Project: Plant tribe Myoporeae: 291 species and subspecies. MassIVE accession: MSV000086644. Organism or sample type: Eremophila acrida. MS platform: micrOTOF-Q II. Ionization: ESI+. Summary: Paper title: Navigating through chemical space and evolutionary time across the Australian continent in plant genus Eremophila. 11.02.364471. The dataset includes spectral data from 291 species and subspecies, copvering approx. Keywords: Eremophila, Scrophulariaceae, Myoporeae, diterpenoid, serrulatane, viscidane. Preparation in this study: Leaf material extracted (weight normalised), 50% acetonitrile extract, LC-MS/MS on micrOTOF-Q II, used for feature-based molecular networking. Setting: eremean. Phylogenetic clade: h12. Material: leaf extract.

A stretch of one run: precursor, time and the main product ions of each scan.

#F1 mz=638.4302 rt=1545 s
m/z 205.218=8.23, 323.188=13.30, 323.265=8.00, 324.192=6.23, 383.218=39.75, 384.212=9.30, 384.267=8.23, 495.463=6.35, 577.430=100.00, 578.418=49.41, 579.427=10.71

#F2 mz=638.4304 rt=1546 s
m/z 301.237=9.54, 323.213=15.34, 383.223=100.00, 384.217=19.25, 423.804=9.86, 577.417=93.11, 577.520=36.63, 577.600=8.92, 578.423=30.68, 579.422=11.89, 597.858=12.68

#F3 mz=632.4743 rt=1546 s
m/z 81.070=28.86, 95.084=12.12, 107.089=11.57, 119.090=14.32, 121.103=22.02, 123.114=20.15, 135.118=13.77, 149.134=21.03, 159.117=20.81, 161.130=32.28, 163.150=13.33, 175.149=14.65, 179.108=13.44, 199.145=26.76, 205.123=20.92, 245.154=15.53, 255.212=100.00, 256.212=20.37, 283.204=36.01, 301.220=77.10, 369.209=20.15, 429.216=20.04

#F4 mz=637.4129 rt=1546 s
m/z 383.220=100.00, 384.223=16.36, 425.395=8.34, 431.271=9.74, 541.442=7.71, 577.420=72.32, 578.425=27.52, 579.440=15.73, 622.607=8.81

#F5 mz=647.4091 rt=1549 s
m/z 199.144=2.66, 206.197=2.15, 383.220=28.34, 383.415=2.24, 384.230=7.18, 443.242=100.00, 444.241=31.32, 445.257=3.00, 647.411=3.51

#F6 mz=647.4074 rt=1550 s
m/z 135.142=3.62, 209.143=3.37, 383.224=23.66, 384.227=9.92, 443.241=100.00, 444.238=30.59, 445.253=5.91

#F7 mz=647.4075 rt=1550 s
m/z 255.253=3.78, 271.192=2.07, 281.239=2.20, 323.221=2.24, 383.214=27.66, 384.224=8.71, 443.240=100.00, 443.409=3.81, 444.244=28.25, 445.258=7.30, 483.955=2.61

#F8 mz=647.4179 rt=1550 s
m/z 127.078=2.37, 281.209=2.51, 383.217=34.40, 384.227=6.95, 443.240=100.00, 443.484=4.31, 444.250=29.86, 445.254=5.49

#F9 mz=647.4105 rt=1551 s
m/z 94.077=2.42, 133.110=2.57, 215.132=2.42, 383.218=29.08, 384.221=6.63, 443.243=100.00, 444.247=32.54, 444.393=3.02, 445.261=5.83, 563.410=2.52, 581.394=2.67

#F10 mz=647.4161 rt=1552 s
m/z 383.218=37.28, 384.212=8.20, 443.107=3.22, 443.236=100.00, 444.242=24.52, 445.239=3.40, 647.422=3.95

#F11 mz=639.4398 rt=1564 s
m/z 205.198=8.44, 323.200=27.27, 383.220=32.63, 384.212=12.50, 512.375=8.93, 579.440=100.00, 580.436=56.18, 581.443=11.69, 637.459=8.44

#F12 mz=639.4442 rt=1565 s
m/z 106.074=8.04, 219.177=7.70, 275.213=6.44, 323.194=32.99, 323.269=10.58, 324.196=6.55, 383.218=56.65, 383.279=6.90, 384.240=13.34, 579.437=100.00, 579.638=5.75, 580.440=44.72, 581.434=8.27
